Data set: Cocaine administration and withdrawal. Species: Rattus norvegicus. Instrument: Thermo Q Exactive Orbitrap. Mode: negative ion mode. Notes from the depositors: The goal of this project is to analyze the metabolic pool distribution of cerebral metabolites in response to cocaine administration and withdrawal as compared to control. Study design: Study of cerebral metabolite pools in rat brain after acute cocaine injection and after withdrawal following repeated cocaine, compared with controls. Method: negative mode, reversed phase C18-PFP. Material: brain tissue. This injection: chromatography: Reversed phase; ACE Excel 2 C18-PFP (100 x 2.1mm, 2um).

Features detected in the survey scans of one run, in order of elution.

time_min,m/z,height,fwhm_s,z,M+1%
2.39,248.0,3.4e4,2,1,18
2.39,766.0,1.1e4,4,1,34
2.39,204.0,8.9e3,2,-,-
2.39,326.1,7.9e3,4,-,-
2.39,272.2,7.8e3,2,-,-
2.39,330.2,7.7e3,2,1,24
2.39,340.2,6.2e3,3,1,31
2.39,468.2,6.1e3,3,1,46
2.39,776.5,5.8e3,2,-,-
2.39,765.6,1.6e4,3,-,-
2.39,325.1,8.6e3,3,-,-
2.39,492.2,8.1e3,5,-,-
2.39,310.2,6.3e3,2,-,-
2.40,444.1,1.9e4,2,1,34
2.40,573.2,1.2e4,4,1,36
2.40,383.3,8.7e3,3,-,-
2.40,466.3,5.5e3,5,-,-
2.40,594.1,5.2e3,4,1,57
2.40,649.3,5.1e3,1,1,62
2.41,354.1,1.9e4,2,1,20
2.41,458.2,7.1e3,2,-,-
2.41,648.2,6.5e3,3,-,-
2.42,269.1,4.4e4,2,1,20
2.42,852.2,1.6e4,3,1,41
2.42,729.2,7.7e3,6,1,53
2.43,572.1,3.0e4,3,-,-
2.43,463.3,5.6e3,2,-,-
2.43,874.2,5.1e3,7,-,-
2.43,370.2,3.1e4,2,1,25
2.43,260.1,2.7e4,2,-,-
2.43,631.1,6.8e3,1,1,51
2.44,322.1,3.8e4,2,1,18
2.44,314.2,7.3e3,2,-,-
2.44,170.2,6.0e3,3,-,-
2.44,793.3,5.6e3,4,1,67
2.45,580.2,1.4e4,2,1,39
2.45,288.2,7.8e3,2,-,-
2.45,879.4,5.5e3,4,-,-
2.46,224.1,3.0e4,2,-,-
2.46,884.1,1.3e4,4,-,-
